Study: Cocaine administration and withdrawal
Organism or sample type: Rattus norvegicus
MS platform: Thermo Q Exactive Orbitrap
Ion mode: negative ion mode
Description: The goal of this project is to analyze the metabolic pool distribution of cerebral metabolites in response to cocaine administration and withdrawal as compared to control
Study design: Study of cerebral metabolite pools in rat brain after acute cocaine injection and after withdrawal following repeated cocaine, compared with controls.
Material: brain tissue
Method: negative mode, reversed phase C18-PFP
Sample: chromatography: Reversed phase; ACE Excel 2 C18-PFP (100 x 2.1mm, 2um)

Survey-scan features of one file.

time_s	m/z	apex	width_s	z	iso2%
39	782.4	1.5e4	2	-	-
39	806.0	1.4e4	3	-	-
39	490.0	1.4e4	4	-	-
39	248.1	1.3e4	5	-	-
39	580.9	1.3e4	6	-	-
39	778.0	1.3e4	4	-	-
39	762.6	3.5e4	2	1	-
39	563.9	3.3e4	2	-	-
39	635.4	3.2e4	3	-	-
39	382.1	3.1e4	4	-	-
39	937.9	3.1e4	5	1	-
39	878.8	3.0e4	4	1	-
39	423.0	3.0e4	4	-	-
39	448.9	2.9e4	4	-	-
39	546.1	2.9e4	2	-	-
39	658.0	2.9e4	3	-	-
39	893.9	2.8e4	3	1	-
39	616.0	2.8e4	3	1	-
39	778.8	2.7e4	2	-	-
39	673.9	2.7e4	3	-	-
39	761.4	2.6e4	2	-	-
39	126.1	2.6e4	2	-	-
39	896.7	2.6e4	4	-	-
39	795.1	2.6e4	3	-	-
39	859.8	2.6e4	6	-	-
39	921.3	2.5e4	2	-	-
39	649.3	2.5e4	4	-	-
39	952.8	2.5e4	4	-	-
39	313.2	2.4e4	2	-	-
39	638.0	2.3e4	4	-	-
39	889.8	2.3e4	7	-	-
39	821.4	2.3e4	2	-	-
39	789.8	2.3e4	3	-	-
39	738.5	2.2e4	5	-	-
39	688.0	2.2e4	4	-	-
39	759.8	2.2e4	3	-	-
39	211.0	2.2e4	3	-	-
39	547.9	2.1e4	6	-	-
39	864.8	2.0e4	2	-	-
39	771.8	2.0e4	4	-	-
